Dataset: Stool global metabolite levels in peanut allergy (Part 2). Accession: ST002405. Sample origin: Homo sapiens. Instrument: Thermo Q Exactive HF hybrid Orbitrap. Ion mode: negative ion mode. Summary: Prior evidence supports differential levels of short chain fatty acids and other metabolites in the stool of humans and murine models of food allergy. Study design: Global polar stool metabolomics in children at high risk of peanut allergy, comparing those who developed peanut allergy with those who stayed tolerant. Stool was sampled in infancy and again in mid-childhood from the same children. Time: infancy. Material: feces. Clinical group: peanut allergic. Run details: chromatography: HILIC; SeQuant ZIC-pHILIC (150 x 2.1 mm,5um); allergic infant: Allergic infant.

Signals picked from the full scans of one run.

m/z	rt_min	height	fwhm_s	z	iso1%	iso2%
562.310	3.25	1.0e5	19	-	-	-
227.092	3.25	1.0e5	12	-	-	-
387.148	3.25	9.7e4	18	-	-	-
321.136	3.25	7.8e4	23	-	-	-
257.112	3.25	7.1e4	20	-	-	-
567.187	3.25	6.7e4	15	-	-	-
371.063	3.25	6.6e4	12	-	-	-
457.153	3.25	5.9e4	13	-	-	-
240.110	3.25	5.4e4	23	-	-	-
216.109	3.25	5.0e4	10	-	-	-
228.091	3.25	4.9e4	18	-	-	-
285.182	3.25	4.7e4	8	-	-	-
547.328	3.25	4.5e4	16	-	-	-
214.145	3.25	4.5e4	6	-	-	-
781.271	3.25	4.3e4	11	-	-	-
344.157	3.28	2.4e5	27	2	48	-
228.073	3.28	1.7e5	10	-	-	-
223.134	3.28	1.4e5	14	-	-	-
198.070	3.28	6.6e4	10	-	-	-
225.149	3.28	5.8e4	17	-	-	-
435.275	3.28	5.0e4	20	-	-	-
263.628	3.31	7.1e4	12	-	-	-
479.338	3.31	4.8e4	11	-	-	-
264.129	3.31	4.7e4	12	-	-	-
232.596	3.31	4.6e4	10	-	-	-
561.307	3.33	2.9e5	22	-	-	-
403.270	3.33	2.9e5	14	-	-	-
677.282	3.33	1.3e5	15	-	-	-
165.055	3.33	7.0e4	15	-	-	-
337.103	3.33	6.9e4	7	-	-	-
386.067	3.33	6.9e4	12	-	-	-
242.176	3.33	6.8e4	9	-	-	-
319.129	3.33	6.4e4	10	-	-	-
425.200	3.33	6.4e4	12	-	-	-
183.066	3.33	6.0e4	8	-	-	-
214.108	3.33	5.8e4	20	-	-	-
141.091	3.33	4.4e4	12	-	-	-
234.046	3.36	2.9e5	14	2	43	-
129.018	3.36	2.4e5	10	-	-	-
230.013	3.36	2.2e5	10	-	-	-
301.156	3.36	1.9e5	12	-	-	-
247.073	3.36	1.8e5	28	-	-	-
275.114	3.36	1.3e5	14	-	-	-
333.137	3.36	1.1e5	10	-	-	-
346.127	3.36	1.1e5	14	-	-	-
395.008	3.36	1.0e5	16	-	-	-
166.065	3.36	1.0e5	9	-	-	-
379.212	3.36	1.0e5	10	-	-	-
187.006	3.36	1.0e5	10	-	-	-
373.169	3.36	9.9e4	10	-	-	-
555.187	3.36	9.5e4	10	-	-	-
565.284	3.36	9.4e4	22	-	-	-
643.279	3.36	9.1e4	38	-	-	-
96.969	3.36	9.0e4	16	-	-	-
186.080	3.36	9.0e4	10	-	-	-
116.071	3.36	7.5e4	15	-	-	-
467.210	3.36	7.0e4	28	-	-	-
253.108	3.36	6.9e4	12	-	-	-
497.349	3.36	6.3e4	14	-	-	-
91.039	3.36	5.6e4	25	-	-	-
245.082	3.36	5.4e4	10	-	-	-
367.213	3.36	5.0e4	14	-	-	-
407.150	3.36	4.9e4	10	-	-	-
617.224	3.36	4.8e4	7	-	-	-
399.275	3.36	4.6e4	10	-	-	-
277.156	3.39	2.7e5	14	-	-	-
257.129	3.39	1.9e5	9	-	-	-
232.094	3.39	1.9e5	19	-	-	-
328.224	3.39	1.6e5	16	-	-	-
391.148	3.39	1.5e5	12	-	-	-
255.124	3.39	1.3e5	14	-	-	-
220.094	3.39	1.2e5	16	-	-	-
285.207	3.39	1.1e5	8	-	-	-
272.129	3.39	1.1e5	21	-	-	-
295.082	3.39	1.0e5	8	-	-	-
234.170	3.39	1.0e5	16	-	-	-
577.255	3.39	9.7e4	16	-	-	-
350.161	3.39	9.6e4	7	-	-	-
327.182	3.39	9.2e4	9	-	-	-
87.044	3.39	9.0e4	34	-	-	-
495.332	3.39	8.6e4	10	-	-	-
269.176	3.39	8.4e4	38	-	-	-
585.273	3.39	8.2e4	9	-	-	-
417.195	3.39	8.0e4	15	-	-	-
332.150	3.39	7.5e4	9	-	-	-
333.145	3.39	7.4e4	9	-	-	-
180.080	3.39	7.3e4	17	-	-	-
343.121	3.39	7.0e4	10	-	-	-
421.129	3.39	6.0e4	15	-	-	-
547.295	3.42	2.5e5	18	1	34	-
142.099	3.42	2.4e5	8	-	-	-
198.008	3.42	1.9e5	12	-	-	-
348.657	3.42	1.8e5	12	-	-	-
275.023	3.42	1.2e5	9	-	-	-
289.630	3.42	1.2e5	9	-	-	-
305.141	3.42	1.2e5	10	-	-	-
531.227	3.42	1.2e5	7	-	-	-
129.091	3.42	1.1e5	12	-	-	-
255.114	3.42	1.1e5	13	-	-	-
301.145	3.42	1.0e5	9	-	-	-
